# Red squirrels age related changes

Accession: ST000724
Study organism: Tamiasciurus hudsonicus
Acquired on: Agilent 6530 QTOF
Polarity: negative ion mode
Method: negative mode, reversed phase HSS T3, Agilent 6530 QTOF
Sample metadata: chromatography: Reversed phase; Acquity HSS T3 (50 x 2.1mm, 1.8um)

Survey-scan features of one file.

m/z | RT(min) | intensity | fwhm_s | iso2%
670.290 | 22.37 | 2.1e3 | 5 | -
884.600 | 22.37 | 1.9e3 | 6 | -
593.366 | 22.37 | 1.9e3 | 3 | -
353.202 | 22.37 | 1.6e3 | 5 | -
407.281 | 22.37 | 5.5e3 | 4 | -
598.291 | 22.37 | 5.0e3 | 4 | -
549.376 | 22.37 | 2.6e3 | 8 | -
744.291 | 22.37 | 1.9e3 | 4 | -
670.388 | 22.37 | 1.9e3 | 3 | -
599.305 | 22.37 | 1.8e3 | 4 | -
666.277 | 22.37 | 1.7e3 | 5 | 44
460.290 | 22.38 | 3.5e3 | 4 | -
609.471 | 22.38 | 2.4e3 | 3 | -
523.361 | 22.38 | 1.9e3 | 5 | -
368.257 | 22.38 | 1.9e3 | 3 | -
600.296 | 22.38 | 1.7e3 | 4 | -
858.582 | 22.38 | 1.6e3 | 3 | -
436.313 | 22.38 | 1.6e3 | 9 | -
279.164 | 22.38 | 1.4e3 | 6 | -
457.353 | 22.39 | 7.8e3 | 3 | -
367.247 | 22.39 | 7.6e3 | 4 | -
381.260 | 22.39 | 6.6e3 | 4 | 46
409.297 | 22.39 | 5.4e3 | 7 | -
505.352 | 22.39 | 5.1e3 | 17 | -
604.318 | 22.39 | 3.8e3 | 3 | -
564.331 | 22.39 | 3.6e3 | 5 | -
134.892 | 22.39 | 2.5e3 | 4 | -
174.955 | 22.39 | 2.3e3 | 5 | -
379.156 | 22.39 | 2.1e3 | 4 | -
477.326 | 22.39 | 2.1e3 | 3 | -
537.394 | 22.39 | 1.7e3 | 3 | -
469.333 | 22.39 | 1.5e3 | 2 | -
375.257 | 22.39 | 1.5e3 | 9 | -
119.907 | 22.39 | 1.4e3 | 3 | -
163.898 | 22.39 | 1.4e3 | 4 | -
466.360 | 22.40 | 7.8e3 | 5 | -
507.367 | 22.40 | 6.8e3 | 5 | -
321.243 | 22.40 | 4.7e3 | 3 | -
536.401 | 22.40 | 2.8e3 | 8 | -
313.270 | 22.40 | 2.3e3 | 7 | -
239.201 | 22.40 | 1.8e3 | 9 | -
584.348 | 22.40 | 1.5e3 | 3 | -
702.322 | 22.41 | 5.5e3 | 7 | -
624.306 | 22.41 | 5.5e3 | 7 | -
986.704 | 22.41 | 4.0e3 | 3 | -
984.688 | 22.41 | 3.5e3 | 7 | -
511.386 | 22.41 | 1.8e3 | 5 | -
692.297 | 22.41 | 1.7e3 | 7 | -
341.269 | 22.42 | 1.0e4 | 3 | -
910.615 | 22.42 | 2.5e3 | 7 | -
639.283 | 22.42 | 2.5e3 | 6 | -
438.330 | 22.42 | 2.3e3 | 8 | -
411.307 | 22.42 | 2.2e3 | 8 | -
173.928 | 22.42 | 2.1e3 | 9 | -
714.277 | 22.42 | 1.7e3 | 6 | -
652.294 | 22.42 | 8.4e3 | 5 | -
506.330 | 22.42 | 7.0e3 | 4 | -
527.392 | 22.42 | 4.5e3 | 4 | -
417.287 | 22.42 | 1.6e3 | 3 | -
453.334 | 22.43 | 2.4e3 | 4 | -
410.299 | 22.43 | 1.8e3 | 5 | -
400.215 | 22.44 | 9.1e3 | 3 | -
638.278 | 22.44 | 5.8e3 | 7 | -
421.203 | 22.44 | 1.8e3 | 2 | -
546.285 | 22.45 | 6.3e3 | 2 | -
437.327 | 22.45 | 4.9e3 | 8 | -
353.268 | 22.45 | 4.9e3 | 9 | -
351.254 | 22.45 | 2.8e3 | 2 | -
636.341 | 22.45 | 2.3e3 | 4 | -
173.925 | 22.45 | 1.6e3 | 4 | -
447.312 | 22.46 | 6.3e3 | 5 | -
696.306 | 22.46 | 2.6e3 | 7 | -
425.329 | 22.46 | 2.5e3 | 7 | -
415.272 | 22.46 | 2.2e3 | 9 | -
390.270 | 22.46 | 2.1e3 | 3 | -
560.324 | 22.46 | 1.9e3 | 4 | -
770.309 | 22.46 | 1.5e3 | 3 | -
832.518 | 22.47 | 6.8e3 | 7 | 24
703.328 | 22.47 | 2.2e3 | 6 | -
987.674 | 22.47 | 2.0e3 | 2 | -
412.161 | 22.47 | 1.4e3 | 2 | -
792.575 | 22.47 | 8.9e3 | 3 | -
307.204 | 22.47 | 4.5e3 | 3 | -
603.502 | 22.47 | 3.8e3 | 3 | -
912.631 | 22.47 | 3.2e3 | 4 | 28
299.257 | 22.47 | 2.6e3 | 4 | -
333.222 | 22.47 | 1.9e3 | 2 | -
780.573 | 22.47 | 1.5e3 | 3 | -
380.161 | 22.47 | 1.5e3 | 4 | -
354.151 | 22.48 | 1.0e4 | 3 | -
329.181 | 22.48 | 4.3e3 | 2 | -
315.198 | 22.48 | 3.5e3 | 6 | -
748.549 | 22.49 | 1.1e4 | 2 | -
750.562 | 22.49 | 3.9e3 | 3 | -
816.538 | 22.49 | 2.9e3 | 3 | -
357.156 | 22.49 | 2.4e3 | 4 | -
573.491 | 22.50 | 9.3e3 | 3 | 16
582.356 | 22.50 | 9.2e3 | 3 | -
706.539 | 22.50 | 8.8e3 | 2 | -
559.475 | 22.50 | 8.7e3 | 3 | -
346.101 | 22.50 | 8.0e3 | 3 | -
538.409 | 22.50 | 7.4e3 | 4 | -
957.635 | 22.50 | 5.2e3 | 3 | 29
285.161 | 22.50 | 4.3e3 | 3 | -
363.181 | 22.50 | 4.3e3 | 3 | -
400.157 | 22.50 | 4.0e3 | 3 | -
790.510 | 22.50 | 3.9e3 | 3 | -
739.537 | 22.50 | 3.7e3 | 3 | 62
348.100 | 22.50 | 3.2e3 | 3 | -
774.526 | 22.50 | 2.8e3 | 2 | -
610.288 | 22.50 | 2.6e3 | 2 | -
607.345 | 22.50 | 2.6e3 | 2 | -
798.558 | 22.50 | 2.2e3 | 5 | -
962.697 | 22.50 | 2.0e3 | 3 | -
342.152 | 22.50 | 1.9e3 | 3 | -
870.616 | 22.50 | 1.6e3 | 5 | -
323.183 | 22.50 | 1.6e3 | 3 | -
504.274 | 22.51 | 5.2e3 | 3 | -
606.334 | 22.51 | 4.2e3 | 3 | -
582.472 | 22.51 | 3.2e3 | 2 | -
916.624 | 22.51 | 2.9e3 | 3 | -
403.287 | 22.51 | 1.9e3 | 4 | -
684.351 | 22.51 | 1.9e3 | 3 | -
459.317 | 22.51 | 1.8e3 | 3 | -
325.185 | 22.51 | 1.7e3 | 5 | -
584.339 | 22.51 | 1.6e3 | 3 | -
804.537 | 22.51 | 1.5e3 | 2 | -
431.180 | 22.51 | 1.5e3 | 3 | -
765.547 | 22.51 | 1.5e3 | 4 | -
528.312 | 22.52 | 1.1e4 | 2 | -
313.169 | 22.52 | 6.8e3 | 5 | -
449.326 | 22.52 | 6.0e3 | 10 | -
736.547 | 22.52 | 4.9e3 | 3 | -
653.404 | 22.52 | 3.6e3 | 3 | -
375.133 | 22.52 | 3.0e3 | 4 | -
608.334 | 22.52 | 2.7e3 | 5 | -
690.325 | 22.52 | 1.9e3 | 3 | -
215.165 | 22.52 | 1.5e3 | 2 | -
622.334 | 22.52 | 7.5e3 | 3 | -
546.317 | 22.52 | 7.1e3 | 4 | -
820.518 | 22.52 | 3.4e3 | 3 | -
519.370 | 22.52 | 2.7e3 | 4 | -
341.269 | 22.52 | 2.6e3 | 3 | -
900.630 | 22.52 | 2.2e3 | 3 | -
974.696 | 22.52 | 1.5e3 | 4 | -
810.563 | 22.53 | 4.0e3 | 2 | -
551.393 | 22.53 | 3.0e3 | 5 | -
128.949 | 22.53 | 2.1e3 | 12 | -
413.264 | 22.54 | 5.1e3 | 5 | -
786.562 | 22.54 | 4.0e3 | 2 | -
917.628 | 22.54 | 2.4e3 | 4 | -
427.276 | 22.54 | 1.9e3 | 11 | -
110.976 | 22.54 | 1.5e3 | 13 | -
337.193 | 22.55 | 1.1e4 | 3 | -
782.570 | 22.55 | 1.0e4 | 3 | 20
937.524 | 22.55 | 9.4e3 | 2 | -
594.345 | 22.55 | 9.0e3 | 4 | -
601.423 | 22.55 | 8.2e3 | 3 | -
662.362 | 22.55 | 7.9e3 | 3 | -
401.144 | 22.55 | 6.3e3 | 3 | -
633.491 | 22.55 | 4.7e3 | 3 | -
339.195 | 22.55 | 4.5e3 | 3 | -
420.118 | 22.55 | 4.0e3 | 3 | -
359.177 | 22.55 | 3.7e3 | 3 | -
872.634 | 22.55 | 3.3e3 | 3 | -
947.473 | 22.55 | 3.3e3 | 3 | -
612.305 | 22.55 | 3.3e3 | 5 | -
468.374 | 22.55 | 3.2e3 | 8 | -
848.579 | 22.55 | 2.9e3 | 3 | 61
314.238 | 22.55 | 2.5e3 | 3 | -
707.397 | 22.55 | 2.5e3 | 3 | -
598.286 | 22.55 | 2.5e3 | 4 | -
474.195 | 22.55 | 2.3e3 | 4 | -
353.202 | 22.55 | 2.3e3 | 4 | -
464.154 | 22.55 | 2.0e3 | 4 | -
669.405 | 22.55 | 1.9e3 | 2 | -
136.891 | 22.55 | 1.9e3 | 11 | -
997.681 | 22.55 | 1.7e3 | 4 | -
871.609 | 22.55 | 1.5e3 | 4 | -
577.423 | 22.56 | 1.1e4 | 3 | 12
396.117 | 22.56 | 1.1e4 | 3 | 39
609.488 | 22.56 | 1.1e4 | 4 | -
623.506 | 22.56 | 8.1e3 | 4 | -
439.327 | 22.56 | 7.4e3 | 3 | -
639.375 | 22.56 | 6.7e3 | 3 | -
582.335 | 22.56 | 5.6e3 | 4 | -
792.523 | 22.56 | 5.0e3 | 4 | -
315.193 | 22.56 | 4.8e3 | 4 | -
450.172 | 22.56 | 4.7e3 | 4 | 17
323.222 | 22.56 | 4.4e3 | 2 | -
824.578 | 22.56 | 4.3e3 | 3 | -
826.560 | 22.56 | 4.1e3 | 4 | -
584.322 | 22.56 | 3.9e3 | 3 | 34
889.582 | 22.56 | 3.8e3 | 3 | 53
660.357 | 22.56 | 3.0e3 | 3 | -
645.411 | 22.56 | 2.8e3 | 3 | -
453.347 | 22.56 | 2.4e3 | 6 | -
919.651 | 22.56 | 2.2e3 | 2 | -
892.579 | 22.56 | 1.9e3 | 4 | -
403.283 | 22.56 | 1.9e3 | 13 | -
